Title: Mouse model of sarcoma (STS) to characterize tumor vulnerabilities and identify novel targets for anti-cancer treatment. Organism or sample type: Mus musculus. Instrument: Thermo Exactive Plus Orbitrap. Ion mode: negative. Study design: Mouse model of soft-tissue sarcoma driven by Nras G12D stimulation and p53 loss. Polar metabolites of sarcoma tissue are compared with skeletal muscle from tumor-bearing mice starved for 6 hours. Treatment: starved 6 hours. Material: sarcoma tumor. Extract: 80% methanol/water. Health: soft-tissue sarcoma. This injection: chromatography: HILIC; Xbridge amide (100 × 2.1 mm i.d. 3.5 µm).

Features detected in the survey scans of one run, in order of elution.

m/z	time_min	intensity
232.119	2.81	4.7e4
135.895	2.81	4.1e4
175.025	2.81	4.0e4
263.059	2.81	3.2e4
285.182	2.81	3.2e4
261.138	2.81	3.0e4
185.112	2.81	2.9e4
78.959	2.81	2.9e4
89.032	2.83	2.7e5
578.347	2.83	2.5e5
599.320	2.83	2.0e5
293.034	2.83	1.6e5
137.036	2.83	1.2e5
558.315	2.83	5.9e4
182.947	2.83	3.7e4
295.052	2.83	3.1e4
261.055	2.83	1.5e4
500.278	2.85	2.4e5
89.042	2.85	1.5e5
293.055	2.85	9.0e4
450.299	2.85	6.8e4
93.046	2.85	5.1e4
460.283	2.87	9.7e4
89.001	2.87	4.5e4
160.842	2.87	3.6e4
144.067	2.87	3.4e4
504.309	2.87	1.4e4
556.318	2.89	2.9e5
199.170	2.89	9.4e4
269.067	2.89	8.0e4
148.980	2.89	7.3e4
101.061	2.89	5.5e4
237.002	2.89	3.5e4
309.113	2.89	3.5e4
109.041	2.89	2.9e4
165.041	2.89	1.8e4
243.171	2.89	1.6e4
247.014	2.89	1.5e4
216.088	2.89	1.3e4
580.363	2.91	2.7e5
254.080	2.91	2.1e5
256.077	2.91	8.2e4
98.025	2.91	5.1e4
155.010	2.91	3.7e4
252.979	2.91	2.1e4
506.325	2.91	1.5e4
146.983	2.93	1.8e5
476.278	2.93	1.4e5
508.340	2.93	1.2e5
610.374	2.93	1.2e5
228.000	2.93	1.0e5
72.993	2.93	6.4e4
191.020	2.93	6.1e4
146.028	2.93	4.5e4
116.072	2.93	4.3e4
197.155	2.93	2.2e4
188.045	2.93	1.8e4
180.016	2.93	1.4e4
608.357	2.95	1.4e5
297.243	2.95	7.7e4
301.104	2.95	7.1e4
568.363	2.95	5.2e4
598.373	2.97	6.4e4
500.359	2.97	5.3e4
582.342	2.99	1.0e5
87.045	2.99	6.4e4
295.228	2.99	4.6e4
331.115	3.01	2.4e5
478.294	3.01	2.4e5
552.329	3.01	1.0e5
179.056	3.03	9.0e4
133.050	3.03	8.1e4
127.040	3.05	5.6e4
95.976	3.07	7.8e4
140.002	3.07	5.7e4
247.014	3.07	4.5e4
72.017	3.07	2.8e4
202.109	3.07	2.3e4
291.057	3.09	1.5e5
167.013	3.09	1.4e5
307.035	3.09	1.1e5
217.012	3.09	7.8e4
784.496	3.09	6.2e4
269.212	3.09	6.0e4
293.033	3.09	5.6e4
570.379	3.09	2.6e4
171.027	3.11	1.7e5
180.034	3.11	8.3e4
502.338	3.11	4.2e4
187.097	3.13	7.9e4
105.044	3.13	5.5e4
243.171	3.13	4.5e4
217.003	3.13	1.8e4
88.969	3.15	1.1e5
89.109	3.15	6.7e4
254.015	3.15	5.9e4
89.008	3.18	1.2e5
233.155	3.18	6.3e4
265.041	3.20	2.7e4
866.557	3.20	2.5e4
227.003	3.20	1.9e4
148.040	3.20	1.8e4
212.023	3.22	8.6e4
276.062	3.22	4.5e4
152.996	3.24	2.4e5
92.032	3.24	1.1e5
220.108	3.24	8.0e4
437.214	3.24	7.1e4
683.418	3.24	1.8e4
227.067	3.26	2.9e5
317.099	3.26	2.2e5
75.009	3.26	1.7e5
88.041	3.26	1.6e5
287.088	3.26	8.6e4
126.905	3.26	8.3e4
330.117	3.26	8.2e4
410.130	3.26	8.1e4
104.043	3.35	2.9e5
189.040	3.35	1.1e5
281.099	3.35	5.3e4
100.012	3.35	5.3e4
215.054	3.35	2.6e4
241.181	3.35	2.0e4
309.047	3.37	2.0e5
392.120	3.37	1.1e5
191.020	3.37	1.0e5
124.988	3.37	6.3e4
263.041	3.39	3.1e5
229.033	3.39	2.1e5
112.988	3.39	2.0e5
186.046	3.39	1.4e5
208.986	3.39	1.1e5
760.497	3.39	9.8e4
114.936	3.39	8.4e4
410.131	3.39	6.8e4
810.511	3.39	4.1e4
202.109	3.39	3.3e4
137.987	3.39	3.2e4
174.978	3.39	1.8e4
789.580	3.39	1.6e4
892.575	3.42	2.7e5
88.997	3.42	2.4e5
135.030	3.42	1.2e5
83.014	3.42	9.2e4
868.575	3.42	7.8e4
836.528	3.42	4.3e4
267.072	3.42	3.4e4
201.057	3.42	3.0e4
291.036	3.42	1.2e4
842.560	3.44	2.9e4
347.026	3.44	1.5e4
112.988	3.46	1.9e5
229.997	3.46	3.3e4
210.983	3.46	2.4e4
264.044	3.46	2.4e4
239.165	3.46	2.3e4
229.000	3.46	2.3e4
338.073	3.48	3.1e4
240.049	3.48	8.3e3
254.015	3.50	7.0e4
117.055	3.50	1.9e4
285.023	3.50	1.3e4
130.051	3.52	1.5e5
812.549	3.52	5.1e4
103.004	3.52	3.3e4
316.121	3.52	2.7e4
155.010	3.52	1.9e4
95.843	3.52	1.9e4
171.015	3.52	1.3e4
269.249	3.52	1.2e4
187.098	3.55	6.8e4
229.156	3.55	5.7e4
201.026	3.55	4.8e4
237.091	3.55	4.3e4
217.003	3.55	4.0e4
759.570	3.55	3.8e4
178.000	3.55	2.2e4
794.412	3.55	2.1e4
98.734	3.55	1.5e4
211.022	3.55	1.4e4
281.089	3.55	1.1e4
98.845	3.55	8.7e3
113.991	3.55	6.3e3
212.023	3.57	1.1e5
216.088	3.57	4.4e4
126.020	3.57	3.3e4
224.023	3.57	2.9e4
160.911	3.57	2.2e4
102.056	3.57	1.8e4
208.028	3.57	1.3e4
98.733	3.57	1.3e4
97.041	3.57	1.2e4
313.018	3.57	1.2e4
682.654	3.57	1.2e4
117.043	3.57	7.7e3
112.052	3.59	2.7e5
87.045	3.59	1.0e5
175.017	3.59	4.7e4
146.025	3.59	3.6e4
115.040	3.59	2.5e4
